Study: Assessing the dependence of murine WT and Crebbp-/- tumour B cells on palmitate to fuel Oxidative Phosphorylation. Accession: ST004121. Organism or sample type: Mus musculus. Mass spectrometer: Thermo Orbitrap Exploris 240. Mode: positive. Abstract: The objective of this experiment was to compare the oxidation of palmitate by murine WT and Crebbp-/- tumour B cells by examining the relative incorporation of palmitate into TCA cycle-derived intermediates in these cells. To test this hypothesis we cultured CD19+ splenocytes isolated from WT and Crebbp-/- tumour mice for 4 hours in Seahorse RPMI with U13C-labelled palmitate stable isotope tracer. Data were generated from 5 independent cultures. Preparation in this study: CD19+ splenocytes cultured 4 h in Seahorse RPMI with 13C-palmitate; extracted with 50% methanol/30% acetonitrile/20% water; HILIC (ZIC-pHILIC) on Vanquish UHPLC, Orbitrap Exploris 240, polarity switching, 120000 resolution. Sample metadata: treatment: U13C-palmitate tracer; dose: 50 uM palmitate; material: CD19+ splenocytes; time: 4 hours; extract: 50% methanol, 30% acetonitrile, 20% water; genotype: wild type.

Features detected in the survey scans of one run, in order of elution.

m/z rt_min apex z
250.994 17.80 5.9e4 -
256.984 17.80 5.0e4 -
212.077 17.80 4.7e4 -
231.134 17.82 6.9e4 -
175.133 17.85 5.7e4 -
212.088 17.87 3.9e5 -
323.175 17.88 5.5e4 -
76.076 17.88 5.3e4 -
229.155 17.94 4.6e4 -
172.116 17.95 2.3e5 -
482.231 17.97 6.2e4 -
407.192 18.00 9.6e4 -
212.105 18.03 1.6e5 -
212.111 18.03 6.9e4 -
95.061 18.05 5.6e5 -
273.139 18.05 6.0e4 -
253.133 18.05 5.7e4 -
195.974 18.05 4.4e4 -
98.071 18.07 1.2e5 -
174.001 18.07 7.2e4 -
212.080 18.08 7.5e4 -
214.099 18.12 4.0e5 -
175.133 18.12 5.6e4 -
270.148 18.12 4.4e4 -
212.099 18.13 7.1e5 -
212.107 18.13 1.2e5 -
118.086 18.15 6.3e5 -
257.153 18.15 7.5e4 -
196.080 18.17 7.3e4 -
203.993 18.17 5.1e4 -
100.074 18.22 5.5e4 -
212.089 18.23 4.6e5 -
101.079 18.23 3.2e5 -
100.074 18.23 6.6e4 -
185.092 18.23 4.8e4 -
300.645 18.25 8.4e5 -
212.089 18.25 3.7e5 -
212.103 18.25 3.6e5 -
212.109 18.25 6.3e4 -
201.973 18.25 4.6e4 -
346.982 18.30 5.9e4 -
175.133 18.32 4.1e4 -
288.144 18.32 4.0e4 -
84.044 18.33 8.2e4 -
462.147 18.35 8.8e4 -
212.052 18.35 8.2e4 -
291.069 18.37 1.1e5 -
398.187 18.37 4.4e4 -
102.055 18.38 3.1e5 -
274.994 18.38 6.6e4 -
139.018 18.40 1.8e5 -
292.142 18.42 2.3e5 -
119.040 18.43 1.2e5 -
162.076 18.43 6.6e4 -
257.968 18.45 4.7e4 -
219.971 18.50 4.8e4 -
181.031 18.50 4.0e4 -
141.051 18.53 6.1e4 -
291.640 18.55 8.6e5 -
94.065 18.55 8.4e4 -
100.079 18.55 4.7e4 -
172.116 18.57 2.2e5 -
125.038 18.57 9.3e4 -
97.991 18.60 3.4e5 -
212.053 18.60 7.6e4 -
247.983 18.60 5.3e4 -
95.061 18.62 4.3e5 -
301.147 18.65 2.1e5 -
164.067 18.65 5.3e4 -
128.071 18.68 5.6e4 -
175.133 18.68 5.3e4 -
77.070 18.70 5.4e4 -
95.061 18.72 4.5e5 -
215.094 18.72 1.7e5 -
212.079 18.72 8.1e4 -
212.111 18.72 6.3e4 -
212.115 18.73 4.7e4 -
212.110 18.77 6.3e4 -
98.071 18.80 9.9e4 -
155.982 18.80 4.9e4 -
102.055 18.82 2.9e5 -
82.014 18.82 5.6e4 -
233.968 18.90 8.4e4 -
175.133 18.90 4.4e4 -
124.041 18.92 7.4e4 -
100.078 18.92 5.3e4 -
166.046 18.92 4.2e4 -
463.147 18.92 4.0e4 -
212.099 18.93 7.3e5 -
292.643 18.96 4.9e4 -
123.040 18.98 4.6e5 -
175.133 18.98 5.1e4 -
126.055 19.00 5.8e4 -
280.121 19.02 1.0e5 -
197.008 19.02 4.3e4 -
212.089 19.03 3.5e5 -
97.991 19.03 2.7e5 -
122.006 19.03 1.4e5 -
220.920 19.03 5.7e4 -
340.029 19.05 4.3e4 -
226.937 19.05 4.0e4 -
304.248 19.06 9.0e4 -
245.175 19.06 4.1e4 -
212.089 19.08 3.7e5 -
212.089 19.08 3.1e5 -
274.057 19.08 1.4e5 -
293.222 19.08 5.9e4 -
227.128 19.08 5.2e4 -
72.081 19.08 4.0e4 -
309.279 19.10 4.0e4 -
212.102 19.11 3.3e5 -
502.728 19.11 1.2e5 -
212.138 19.11 5.3e4 -
114.055 19.11 4.4e4 -
244.154 19.11 4.3e4 -
106.086 19.11 4.3e4 -
185.117 19.11 4.2e4 -
163.133 19.13 9.5e4 -
275.091 19.14 1.6e5 -
212.104 19.14 1.4e5 -
88.051 19.14 4.2e4 -
132.075 19.14 4.0e4 -
194.118 19.16 9.5e5 -
445.165 19.16 6.1e5 1
90.055 19.16 5.7e4 -
198.112 19.16 4.2e4 -
290.035 19.18 1.1e5 -
461.139 19.18 5.7e4 -
656.253 19.18 5.0e4 -
142.086 19.18 4.8e4 -
375.938 19.18 4.8e4 -
215.158 19.18 4.6e4 -
212.053 19.19 5.2e4 -
541.043 19.19 4.1e4 -
236.073 19.21 2.1e5 -
370.234 19.21 1.9e5 -
256.264 19.21 9.9e4 -
212.106 19.21 8.8e4 -
288.253 19.21 8.8e4 -
282.279 19.21 8.2e4 -
286.274 19.21 7.5e4 -
308.197 19.21 7.0e4 -
279.232 19.21 6.8e4 -
492.324 19.21 6.6e4 -
258.243 19.21 5.7e4 -
200.201 19.21 5.3e4 -
259.190 19.21 4.8e4 -
301.216 19.21 4.4e4 -
342.337 19.21 4.2e4 -
196.170 19.21 4.2e4 -
355.368 19.21 4.2e4 -
327.008 19.22 8.7e5 1
391.284 19.22 5.4e5 -
365.207 19.22 5.1e5 1
279.159 19.22 3.4e5 1
401.248 19.22 3.4e5 1
336.326 19.22 3.3e5 1
316.285 19.22 2.9e5 1
353.207 19.22 2.8e5 -
394.353 19.22 2.6e5 1
438.379 19.22 2.2e5 1
350.327 19.22 2.2e5 1
331.002 19.22 2.2e5 -
163.075 19.22 2.1e5 -
269.248 19.22 2.0e5 1
482.405 19.22 2.0e5 1
297.160 19.22 2.0e5 -
312.326 19.22 2.0e5 -
211.169 19.22 1.9e5 -
220.170 19.22 1.9e5 -
220.133 19.22 1.9e5 -
298.274 19.22 1.9e5 -
256.227 19.22 1.8e5 -
315.123 19.22 1.7e5 -
241.216 19.22 1.7e5 -
360.181 19.22 1.6e5 -
193.095 19.22 1.6e5 -
227.200 19.22 1.6e5 -
328.202 19.22 1.5e5 1
408.368 19.22 1.4e5 -
278.212 19.22 1.4e5 -
199.169 19.22 1.4e5 -
313.191 19.22 1.4e5 -
421.174 19.22 1.4e5 -
261.160 19.22 1.4e5 -
149.060 19.22 1.3e5 -
452.395 19.22 1.3e5 -
526.432 19.22 1.3e5 1
280.263 19.22 1.2e5 -
256.059 19.22 1.1e5 -
314.269 19.22 1.1e5 -
570.458 19.22 1.1e5 1
364.342 19.22 1.1e5 -
286.238 19.22 1.0e5 -
329.211 19.22 1.0e5 -
283.227 19.22 1.0e5 -
380.337 19.22 1.0e5 -
447.346 19.22 1.0e5 -
200.165 19.22 9.8e4 -
290.269 19.22 9.1e4 -
253.216 19.22 8.7e4 -
222.149 19.22 8.2e4 -
267.232 19.22 8.1e4 -
540.447 19.22 7.8e4 -
251.201 19.22 7.6e4 -
283.165 19.22 7.5e4 -
229.180 19.22 7.1e4 -
512.416 19.22 6.9e4 -
294.206 19.22 6.7e4 -
251.000 19.22 6.5e4 -
161.096 19.22 6.4e4 -
644.495 19.22 6.4e4 -
311.258 19.22 6.4e4 -
482.363 19.22 6.3e4 -
421.233 19.22 6.0e4 -
289.274 19.22 5.9e4 -
325.310 19.22 5.9e4 -
177.055 19.22 5.9e4 -
616.288 19.22 5.9e4 -
584.473 19.22 5.8e4 -
389.112 19.22 5.8e4 -
333.300 19.22 5.2e4 -
467.147 19.22 5.2e4 -
328.321 19.22 5.0e4 -
275.258 19.22 5.0e4 -
277.155 19.22 5.0e4 -
141.091 19.22 4.8e4 -
328.285 19.22 4.6e4 -
295.263 19.22 4.5e4 -
628.195 19.22 4.5e4 -
426.189 19.22 4.4e4 -
339.264 19.22 4.3e4 -
480.157 19.22 4.3e4 -
377.326 19.22 4.2e4 -
197.190 19.22 4.2e4 -
406.222 19.24 2.5e5 1
332.149 19.24 2.1e5 -
208.170 19.24 2.1e5 -
680.481 19.24 1.9e5 1
316.188 19.24 1.8e5 -
255.232 19.24 1.7e5 -
372.347 19.24 1.6e5 1
283.263 19.24 1.3e5 -
213.185 19.24 1.2e5 -
297.279 19.24 1.1e5 -
468.390 19.24 1.0e5 -
424.363 19.24 1.0e5 -
614.484 19.24 1.0e5 1
234.185 19.24 9.5e4 -
311.294 19.24 9.3e4 -
166.975 19.24 9.3e4 -
342.218 19.24 8.9e4 -
281.248 19.24 8.8e4 -
420.332 19.24 8.3e4 -
388.212 19.24 8.1e4 -
272.258 19.24 7.7e4 -
271.227 19.24 7.5e4 -
336.311 19.24 6.6e4 -
175.148 19.24 6.5e4 -
151.131 19.24 6.5e4 -
370.332 19.24 6.5e4 -
265.216 19.24 6.4e4 -
490.426 19.24 6.3e4 -
293.248 19.24 5.9e4 -
284.197 19.24 5.4e4 -
244.227 19.24 5.2e4 -
107.070 19.24 5.2e4 -
556.442 19.24 5.1e4 -
273.254 19.24 4.9e4 -
205.086 19.24 4.7e4 -
109.101 19.24 4.7e4 -
287.222 19.24 4.7e4 -
353.341 19.24 4.6e4 -
268.227 19.24 4.5e4 -
95.061 19.26 8.6e5 -
343.154 19.26 2.2e5 -
149.023 19.26 1.3e5 -
243.149 19.26 1.2e5 -
275.175 19.26 1.2e5 -
227.212 19.26 1.1e5 -
339.621 19.26 9.6e4 -
423.249 19.26 8.4e4 -
222.185 19.26 8.2e4 -
300.290 19.26 8.1e4 -
306.300 19.26 7.8e4 -
197.154 19.26 7.6e4 -
428.276 19.26 7.4e4 -
223.169 19.26 7.4e4 -
239.200 19.26 7.3e4 -
545.999 19.26 7.0e4 -
301.180 19.26 6.7e4 -
600.468 19.26 6.3e4 -
300.253 19.26 6.3e4 -
342.300 19.26 5.4e4 -
376.319 19.26 5.1e4 -
215.164 19.26 4.7e4 -
433.331 19.26 4.6e4 -
325.274 19.26 4.6e4 -
279.093 19.26 4.5e4 -
351.207 19.26 4.5e4 -
201.112 19.26 4.2e4 -
313.274 19.26 4.2e4 -
299.201 19.26 4.1e4 -
209.165 19.26 4.1e4 -
684.203 19.27 4.7e5 1
371.316 19.27 3.0e5 1
406.203 19.27 2.4e5 -
496.421 19.27 1.1e5 -
335.158 19.27 1.0e5 -
286.201 19.27 9.3e4 -
210.112 19.27 9.1e4 -
311.164 19.27 8.9e4 -
330.218 19.27 8.8e4 -
663.454 19.27 8.1e4 -
330.264 19.27 7.1e4 -
294.134 19.27 6.6e4 -
257.165 19.27 6.6e4 -
298.090 19.27 6.0e4 -
285.242 19.27 5.7e4 -
267.195 19.27 5.1e4 -
125.071 19.27 4.7e4 -
257.211 19.27 4.7e4 -
278.203 19.27 4.7e4 -
358.163 19.27 4.5e4 -
425.363 19.29 3.0e5 1
172.133 19.29 2.9e5 -
611.185 19.29 2.7e5 1
419.316 19.29 2.5e5 1
250.178 19.29 2.3e5 -
392.288 19.29 1.6e5 -
214.180 19.29 1.6e5 -
331.202 19.29 1.5e5 1
236.201 19.29 1.4e5 -
388.342 19.29 1.3e5 -
212.033 19.29 1.3e5 -
243.207 19.29 1.2e5 -
284.295 19.29 1.1e5 -
354.337 19.29 1.0e5 -
340.357 19.29 9.0e4 -
428.205 19.29 8.0e4 -
283.169 19.29 7.9e4 -
269.190 19.29 7.3e4 -
242.211 19.29 7.1e4 -
230.118 19.29 7.1e4 -
299.258 19.29 7.0e4 -
237.185 19.29 6.9e4 -
554.176 19.29 6.9e4 -
354.206 19.29 6.8e4 -
272.222 19.29 6.8e4 -
317.186 19.29 6.0e4 -
298.163 19.29 5.8e4 -
441.298 19.29 5.8e4 -
259.169 19.29 5.5e4 -
168.946 19.29 5.4e4 -
251.154 19.29 5.3e4 -
270.279 19.29 5.0e4 -
399.108 19.29 4.9e4 -
150.128 19.30 5.8e5 -
178.159 19.30 3.7e5 1
226.159 19.30 1.5e5 -
193.159 19.30 1.3e5 -
267.175 19.30 1.3e5 -
413.266 19.30 1.0e5 -
285.185 19.30 8.0e4 -
249.127 19.30 7.7e4 -
329.154 19.30 7.5e4 -
249.185 19.30 7.0e4 -
280.170 19.30 7.0e4 -
216.196 19.30 6.6e4 -
314.305 19.30 6.6e4 -
339.326 19.30 5.9e4 -
371.237 19.30 4.6e4 -
271.206 19.30 4.6e4 -
229.191 19.30 4.4e4 -
155.107 19.30 4.3e4 -
313.329 19.30 4.2e4 -
658.510 19.30 4.2e4 -
210.185 19.32 1.6e5 -
212.143 19.32 1.6e5 -
180.102 19.32 9.8e4 -
238.180 19.32 4.8e4 -
162.128 19.32 4.1e4 -
448.350 19.32 4.1e4 -
758.222 19.33 2.6e5 1
296.052 19.33 9.8e4 -
647.459 19.33 7.5e4 1
96.064 19.33 5.4e4 -
198.128 19.35 1.5e5 -
311.056 19.35 7.3e4 -
181.170 19.38 4.6e4 -
833.242 19.40 1.2e5 1
515.987 19.40 5.0e4 -
103.087 19.41 2.4e5 -
85.076 19.41 2.3e5 -
832.241 19.41 1.4e5 -
232.112 19.43 4.5e5 1
400.888 19.43 6.5e4 -
274.274 19.45 1.7e5 1
194.085 19.46 4.3e5 -
172.072 19.46 4.8e4 -
